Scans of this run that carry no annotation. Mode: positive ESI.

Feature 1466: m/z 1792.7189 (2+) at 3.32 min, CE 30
100.8122:4 100.9236:2 907.3490:100 908.3520:56 909.3552:8

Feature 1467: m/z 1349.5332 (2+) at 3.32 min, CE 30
100.8120:3 907.3493:100 908.3522:45 909.3560:6

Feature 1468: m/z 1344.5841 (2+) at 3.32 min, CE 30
83.0491:6 91.0542:26 98.3697:4 119.0854:79 120.0887:4 377.0546:8 455.1017:3 495.1325:3 531.1328:3 571.1639:11 572.1676:2 611.1951:4 649.2109:17 650.2143:4 689.2421:23 690.2457:6 729.2736:6 767.2886:26 768.2918:8 807.3201:21 808.3231:7 885.3668:100 886.3699:39 887.3723:3

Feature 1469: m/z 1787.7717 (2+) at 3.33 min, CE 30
83.0491:3 91.0542:18 98.3696:4 98.4811:2 119.0854:48 120.0887:4 377.0544:5 455.1018:2 495.1327:2 571.1641:7 572.1674:2 611.1944:3 649.2108:13 650.2141:5 689.2420:17 690.2452:6 729.2739:4 767.2885:22 768.2916:10 807.3201:16 808.3229:8 885.3669:100 886.3698:59 887.3723:6

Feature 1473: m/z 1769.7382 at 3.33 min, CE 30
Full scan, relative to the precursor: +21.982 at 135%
83.0492:8 91.0543:43 92.0576:3 98.4812:2 119.0856:100 120.0889:9 337.0231:2 377.0550:11 455.1023:3 493.1161:2 495.1329:3 531.1316:3 571.1641:10 572.1690:4 611.1961:4 612.2014:2 649.2122:15 650.2143:8 689.2432:19 690.2465:10 729.2749:5 730.2758:3 767.2888:19 768.2928:14 807.3215:14 808.3235:11 885.3679:59 886.3712:58

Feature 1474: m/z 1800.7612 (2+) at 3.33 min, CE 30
83.0492:2 91.0542:14 98.3697:4 119.0856:36 120.0890:3 377.0550:4 495.1335:2 571.1647:6 611.1959:3 649.2115:11 650.2143:3 689.2429:14 690.2469:5 729.2739:4 767.2894:18 768.2928:7 807.3206:14 808.3243:6 885.3676:100 886.3710:50 887.3735:8 930.4257:10 931.4294:5

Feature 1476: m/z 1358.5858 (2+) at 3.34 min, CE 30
83.0491:3 91.0543:15 98.3698:4 119.0856:48 120.0894:3 304.2054:2 377.0552:6 455.1014:2 571.1651:8 611.1956:3 649.2119:14 650.2141:4 689.2429:17 690.2490:5 729.2739:4 767.2895:23 768.2925:8 807.3210:18 808.3219:6 885.3676:100 886.3711:42 887.3782:4 930.4271:5 931.4362:3

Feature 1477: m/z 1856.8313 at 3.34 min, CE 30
88.1122:100 89.1153:4

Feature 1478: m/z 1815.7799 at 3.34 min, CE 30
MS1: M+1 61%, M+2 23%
74.0965:4 83.0492:6 91.0543:33 98.3697:3 98.4813:3 119.0856:83 120.0888:8 304.2217:3 377.0556:8 495.1331:3 531.1345:3 571.1650:9 572.1710:3 611.1968:5 649.2119:15 650.2138:7 689.2437:21 690.2464:11 729.2739:5 730.2817:3 767.2885:25 768.2943:14 807.3209:17 808.3240:14 885.3677:100 886.3717:86 930.4284:6 931.4291:6

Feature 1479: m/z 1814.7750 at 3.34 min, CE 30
83.0494:4 91.0543:16 98.3697:4 119.0856:49 377.0558:5 495.1347:2 571.1671:7 611.1904:3 649.2114:12 689.2435:16 729.2740:4 767.2878:19 807.3198:16 885.3678:100 930.4255:7

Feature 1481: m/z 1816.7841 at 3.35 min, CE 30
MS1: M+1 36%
74.0964:8 83.0494:5 91.0542:30 119.0856:77 120.0888:14 304.1972:5 377.0552:7 571.1650:6 572.1667:5 649.2087:11 650.2139:12 651.2128:4 689.2429:15 690.2509:12 691.2496:6 729.2775:5 767.2899:15 768.2983:20 769.2869:7 807.3218:12 808.3241:15 809.3263:6 885.3668:68 886.3715:100 887.3745:52 930.4208:4 931.4254:8 932.4178:4

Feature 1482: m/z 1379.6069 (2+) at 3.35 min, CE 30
71.0861:3 83.0492:5 88.1121:95 91.0541:14 98.3701:3 119.0856:58 137.0568:3 304.1821:4 304.2245:15 377.0551:3 571.1662:5 611.1897:3 649.2061:11 689.2426:22 690.2484:5 713.6226:3 713.7524:3 767.2841:22 768.2962:5 807.3211:16 808.3091:3 885.3686:100 886.3736:39 907.3458:38 908.3572:26 909.3544:11 969.3084:3 2305.8003:3

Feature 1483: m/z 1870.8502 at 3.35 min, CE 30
102.1278:100 103.1312:5 304.2296:4 907.3462:4

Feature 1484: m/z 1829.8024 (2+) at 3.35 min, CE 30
85.1014:13 91.0544:19 98.3704:4 102.1278:98 119.0856:45 210.0435:2 304.1910:4 304.2269:5 377.0555:3 495.1302:3 571.1622:4 611.1996:3 649.2104:13 689.2404:17 690.2489:4 767.2914:22 768.2908:5 807.3249:17 808.3252:4 885.3680:100 886.3704:64 887.3743:10 907.3469:27 908.3570:19 909.3611:2 965.3086:3 986.4861:10 987.4782:3

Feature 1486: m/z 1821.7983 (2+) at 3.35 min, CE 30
88.1122:63 91.0544:10 100.8128:3 119.0857:29 304.1929:4 571.1694:3 649.2091:9 689.2419:11 690.2458:3 711.2283:3 767.2971:13 768.2921:3 807.3181:8 808.3235:2 885.3679:91 886.3713:45 887.3687:3 907.3501:100 908.3546:80 909.3575:30 910.3520:3 965.2989:11 966.3201:12 967.3135:14 968.3022:10 969.3091:6 972.4583:7 973.4709:3

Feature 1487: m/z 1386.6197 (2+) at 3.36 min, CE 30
85.1011:19 91.0542:15 102.1278:100 103.1310:6 115.2161:3 119.0857:55 120.0890:4 123.1160:3 171.1912:3 304.1919:8 304.2318:7 377.0558:5 430.3685:6 503.4581:38 571.1653:6 607.9348:4 649.2078:7 650.2088:4 689.2388:16 767.2835:17 768.2899:13 807.3170:12 808.3210:7 885.1862:3 885.3701:78 886.3705:56 887.3682:14 2082.4146:3

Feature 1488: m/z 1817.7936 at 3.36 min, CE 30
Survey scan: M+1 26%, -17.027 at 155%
74.0963:9 91.0543:34 92.0577:4 119.0854:86 120.0889:8 304.1902:5 304.2254:15 350.5312:4 571.1622:4 650.2152:8 689.2324:7 690.2461:15 711.1216:7 767.2780:17 768.2903:16 769.2889:19 807.3153:4 808.3196:15 809.3271:6 810.3127:5 885.3657:51 886.3698:100 887.3741:86 888.3751:33 907.3497:68 908.3439:22 931.4227:5 959.2842:15

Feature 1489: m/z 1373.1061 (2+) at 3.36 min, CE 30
74.0966:7 85.5772:3 87.8725:4 89.0629:4 91.0542:13 119.0859:52 145.1038:4 249.2864:4 304.2130:19 345.7152:4 512.0947:4 533.3434:4 571.1694:4 649.2031:14 689.2382:8 767.2830:18 768.2810:6 807.3168:17 808.3187:4 885.3667:100 886.3684:44 907.3502:4 930.4230:13 962.0196:4 971.4043:4 1080.8690:4

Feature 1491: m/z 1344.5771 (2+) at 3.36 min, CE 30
83.0492:2 91.0544:13 98.3700:3 119.0856:42 304.2179:5 377.0543:4 571.1593:5 649.2117:10 689.2435:17 690.2460:4 729.2681:5 767.2902:26 768.2953:8 807.3234:19 808.3210:7 885.3681:100 886.3719:41

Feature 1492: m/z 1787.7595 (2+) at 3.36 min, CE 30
91.0542:12 98.3706:3 119.0856:42 120.0890:4 304.2147:6 377.0566:5 571.1664:5 649.2091:13 650.2170:2 689.2416:16 690.2457:5 729.2747:2 767.2916:21 768.2972:11 807.3206:15 808.3262:11 885.3683:100 886.3710:70 887.3729:5 907.3502:6

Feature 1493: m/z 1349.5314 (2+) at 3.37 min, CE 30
100.8123:4 907.3499:100 908.3528:41 909.3604:4

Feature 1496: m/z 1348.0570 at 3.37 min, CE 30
119.0852:38 179.1762:11 304.2166:70 713.5948:13 885.3683:22 886.3710:17 907.3521:100 908.3548:75 909.3473:20

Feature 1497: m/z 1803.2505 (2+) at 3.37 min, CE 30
100.1689:7 103.3049:7 131.2098:8 132.6199:8 141.8782:8 288.8716:9 304.2010:41 473.7290:8 506.4081:9 885.3656:33 886.3534:11 907.3436:100 908.3491:63 1480.7960:9 2141.9099:9 2848.2642:9

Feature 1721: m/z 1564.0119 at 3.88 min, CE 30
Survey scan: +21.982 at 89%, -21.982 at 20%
88.0927:4 109.7749:5 120.9660:39 181.6073:5 188.5440:4 258.9654:4 304.1947:16 304.2348:9 309.1238:5 331.1086:6 337.2741:63 359.2544:8 386.8818:5 457.2317:100 543.5537:5 614.5224:5 712.9401:6 793.5012:59 1005.0888:5

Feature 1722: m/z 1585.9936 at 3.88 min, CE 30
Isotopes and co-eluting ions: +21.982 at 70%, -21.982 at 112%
90.6052:2 124.9375:8 142.9473:4 304.1927:2 461.2018:16 479.2137:16 815.4805:100

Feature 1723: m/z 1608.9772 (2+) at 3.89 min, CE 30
78.9992:2 88.1582:3 90.6051:3 99.0100:3 124.9377:13 162.1871:3 198.3713:3 245.8220:3 300.4908:3 304.2224:11 448.2333:3 461.2009:29 462.2069:4 479.2157:28 479.2902:3 480.2162:11 535.2427:3 815.4790:100 816.4825:79 1277.9965:3 1608.9623:41 1724.4945:3 1845.0768:3

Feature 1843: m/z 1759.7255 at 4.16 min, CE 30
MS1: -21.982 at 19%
99.0350:3 99.1465:3 304.1968:3 415.1431:6 891.3550:97 892.3582:100

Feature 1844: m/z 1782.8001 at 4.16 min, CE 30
83.0491:2 91.0543:32 96.5933:3 96.7047:3 119.0856:100 120.0891:9 223.0522:5 226.9868:12 263.0836:10 277.1592:2 304.1879:2 304.2274:4 341.1302:10 342.1339:2 359.1408:2 381.1611:2 395.2373:7 515.1405:2 539.1738:8 555.1682:5 633.2159:9 634.2184:4 673.2499:9 674.2495:4 751.2988:7 752.3000:7 869.3730:90 870.3754:80

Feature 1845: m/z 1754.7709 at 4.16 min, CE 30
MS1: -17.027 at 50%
83.0492:3 91.0542:36 119.0856:100 120.0891:8 223.0518:7 226.9870:6 263.0831:13 277.1592:5 315.1148:3 341.1299:10 365.2268:3 381.1631:5 395.2368:9 396.2408:3 459.2093:3 515.1373:3 539.1738:3 555.1702:5 633.2169:10 634.2227:5 673.2469:8 674.2487:4 751.2924:8 752.3008:5 791.3277:5 792.3306:3 869.3732:57 870.3757:57

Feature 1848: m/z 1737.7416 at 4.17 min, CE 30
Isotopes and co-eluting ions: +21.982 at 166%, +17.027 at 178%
83.0492:6 91.0543:43 92.0573:3 96.5926:2 119.0856:100 120.0890:10 223.0522:7 226.9869:16 263.0832:10 277.1580:3 341.1298:7 381.1615:2 395.2367:7 396.2392:3 459.2072:3 539.1757:6 540.1791:2 555.1730:3 633.2164:5 634.2205:3 673.2488:5 674.2512:3 751.2946:7 752.2986:5 791.3293:4 792.3278:3 869.3727:62 870.3762:59

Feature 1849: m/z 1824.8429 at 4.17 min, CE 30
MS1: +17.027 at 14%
88.1121:100 89.1155:5 119.0857:4 869.3761:5 870.3716:5

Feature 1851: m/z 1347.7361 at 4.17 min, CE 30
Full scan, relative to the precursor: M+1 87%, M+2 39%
99.0351:4 304.1993:2 415.1455:3 891.3548:100

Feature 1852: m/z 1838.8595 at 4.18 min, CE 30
85.1012:2 102.1278:100 103.1311:5 119.0858:6 304.1922:3 869.3707:12 870.3777:10

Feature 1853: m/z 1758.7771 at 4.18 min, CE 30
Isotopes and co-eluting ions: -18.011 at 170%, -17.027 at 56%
91.0543:38 92.0577:9 119.0856:100 120.0889:36 121.0928:6 223.0520:8 224.0553:3 226.9872:6 263.0830:8 264.0870:5 278.1631:2 304.2131:9 341.1299:7 342.1328:6 395.2403:5 396.2397:7 397.2430:5 634.2176:6 635.2203:5 674.2466:5 675.2529:5 752.2977:8 753.2963:5 869.3766:14 870.3777:43 871.3782:68 872.3833:43 873.3777:12

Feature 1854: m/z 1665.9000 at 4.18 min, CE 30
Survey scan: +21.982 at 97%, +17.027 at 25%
91.0545:45 101.3784:9 105.0221:9 119.0856:100 120.0333:10 143.4711:10 263.0852:11 269.7605:10 279.9193:9 304.1954:35 304.2314:14 339.2881:97 340.2934:32 361.2739:21 440.9138:10 869.3705:58 870.3674:42

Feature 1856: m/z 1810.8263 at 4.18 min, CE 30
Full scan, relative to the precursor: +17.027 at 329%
70.8904:4 74.0965:100 75.0996:5 82.5553:4 91.0541:7 106.2473:4 119.0857:45 209.8831:4 257.9902:4 304.2057:21 309.2812:4 349.3102:4 869.3705:57 870.3806:48 1565.5063:7

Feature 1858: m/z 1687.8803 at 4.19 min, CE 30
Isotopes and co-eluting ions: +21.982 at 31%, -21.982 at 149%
96.6126:12 119.8158:12 120.9663:24 129.7213:11 190.0004:15 217.4722:12 304.2020:76 339.2895:54 361.2741:16 383.2525:14 459.2478:66 460.2539:17 481.2315:100 482.2378:17 819.5109:48 820.5168:29 917.0432:14

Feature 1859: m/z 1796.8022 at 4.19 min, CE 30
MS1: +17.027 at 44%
81.6903:6 83.7782:6 91.0541:6 107.9935:6 119.0856:58 128.1734:7 197.0299:5 240.8858:6 280.9534:6 304.1982:18 417.3850:6 633.2216:6 710.6824:12 869.3729:100 905.2786:6 1195.6228:7 1348.0576:7

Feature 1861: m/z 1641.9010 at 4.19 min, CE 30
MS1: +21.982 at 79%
91.0545:22 99.3890:12 119.0855:81 125.4601:13 130.1453:14 141.6007:13 207.9795:12 230.7850:12 232.9036:13 239.2027:15 277.2026:14 284.4612:16 304.2223:48 337.2742:72 338.2794:22 339.2905:100 340.2945:21 361.5126:13 710.6366:15 869.3627:57 870.3729:86 1087.3079:17

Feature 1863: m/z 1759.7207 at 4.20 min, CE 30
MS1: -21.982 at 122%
99.0350:4 99.1464:4 415.1435:5 891.3547:100 892.3577:99

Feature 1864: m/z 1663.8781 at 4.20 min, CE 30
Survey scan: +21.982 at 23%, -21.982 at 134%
72.9394:5 81.0700:8 83.0856:5 95.0853:7 95.2328:6 120.9664:58 150.1904:7 195.0043:8 221.5302:5 304.1894:8 304.2229:18 337.2729:71 339.2897:71 359.2578:13 457.2332:100 459.2486:90 710.6130:7 795.5125:89 891.3521:9

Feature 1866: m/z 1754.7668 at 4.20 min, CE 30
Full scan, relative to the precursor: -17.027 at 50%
83.0492:3 91.0543:35 119.0856:100 120.0890:9 223.0517:8 226.9870:6 263.0828:12 277.1587:5 341.1301:13 342.1318:3 359.1415:3 381.1622:3 395.2373:11 396.2406:4 459.2083:4 515.1368:4 539.1746:4 555.1707:5 633.2169:11 634.2185:5 673.2491:8 674.2499:4 751.2955:10 752.2970:7 791.3261:5 792.3251:4 869.3726:70 870.3765:72

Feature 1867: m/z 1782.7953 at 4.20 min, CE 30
83.0492:3 91.0543:27 96.5926:4 96.7042:3 119.0856:79 120.0889:7 223.0522:5 226.9867:11 263.0833:8 277.1581:3 341.1299:10 381.1616:3 395.2366:8 396.2418:3 459.2080:3 515.1403:2 539.1743:7 555.1713:4 633.2173:9 634.2188:4 673.2466:8 674.2519:4 751.2948:8 752.2999:5 791.3271:4 792.3282:3 869.3727:100 870.3761:94

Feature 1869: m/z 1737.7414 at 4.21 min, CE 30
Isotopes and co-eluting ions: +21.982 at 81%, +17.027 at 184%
83.0492:6 91.0543:41 92.0576:3 119.0856:100 120.0889:9 223.0517:7 226.9869:15 263.0832:10 277.1594:3 341.1304:9 381.1617:3 395.2372:7 396.2393:3 459.2096:3 515.1403:2 539.1746:7 540.1797:3 555.1680:3 633.2169:6 634.2210:3 673.2479:5 674.2537:3 751.2949:9 752.2998:6 791.3271:4 792.3276:4 869.3728:70 870.3761:71

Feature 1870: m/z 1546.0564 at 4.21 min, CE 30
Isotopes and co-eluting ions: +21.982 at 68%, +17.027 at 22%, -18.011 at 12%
79.0542:3 81.0699:17 83.0856:10 91.0545:3 93.0697:4 95.0855:12 97.1010:9 102.2639:2 107.0851:4 109.1010:4 115.4800:2 121.1014:4 135.1169:4 148.0042:2 159.7503:2 304.2206:15 337.2739:100 339.2892:100 339.3361:3 399.4195:3 455.7654:3 1481.0100:3

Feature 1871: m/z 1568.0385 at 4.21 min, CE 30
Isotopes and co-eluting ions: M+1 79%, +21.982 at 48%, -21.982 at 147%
81.0698:14 83.0299:3 83.0855:4 83.6348:3 95.0863:5 97.1010:4 116.4348:4 120.9662:67 195.0023:4 282.0956:5 304.2100:22 337.2737:68 339.2896:64 359.2563:9 361.2722:8 457.2335:100 459.2489:83 497.5308:4 713.4893:5 795.5137:79 910.7491:5

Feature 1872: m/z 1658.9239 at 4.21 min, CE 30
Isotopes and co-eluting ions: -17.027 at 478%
82.9265:59 100.2317:50 110.3859:46 149.0527:54 241.4853:51 304.2289:100 337.2718:78 339.2892:81 348.7391:54 368.2938:50

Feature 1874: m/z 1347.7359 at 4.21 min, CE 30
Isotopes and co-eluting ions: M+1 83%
99.0351:4 304.2164:2 415.1435:2 891.3547:100

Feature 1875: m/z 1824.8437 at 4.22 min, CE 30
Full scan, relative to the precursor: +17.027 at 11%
88.1121:100 89.1155:4 869.3668:3 870.3788:2

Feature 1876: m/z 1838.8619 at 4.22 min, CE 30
102.1278:100 103.1311:6 119.0857:4 304.2057:6 869.3729:9 870.3734:8

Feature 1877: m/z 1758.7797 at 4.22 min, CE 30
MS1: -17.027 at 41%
71.6989:5 76.8417:6 88.1105:5 91.0542:35 92.0570:8 101.8720:6 119.0855:100 120.0886:28 145.5735:5 159.0312:5 167.6606:5 197.5031:6 223.0517:6 304.2225:20 379.7720:6 396.2388:7 447.0949:5 517.5793:5 710.6589:8 735.8027:6 752.2913:8 869.3813:10 870.3821:42 871.3766:67 872.3759:30 873.3746:8

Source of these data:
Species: Homo sapiens
MS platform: Thermo Q Exactive HF hybrid Orbitrap
Mass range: highmz
Treatment: fatty acid supplementation
Method: reversed phase C18, positive mode
Genotype: wild type
Material: iPSC-derived cardiomyocytes
Time: 12 days
Data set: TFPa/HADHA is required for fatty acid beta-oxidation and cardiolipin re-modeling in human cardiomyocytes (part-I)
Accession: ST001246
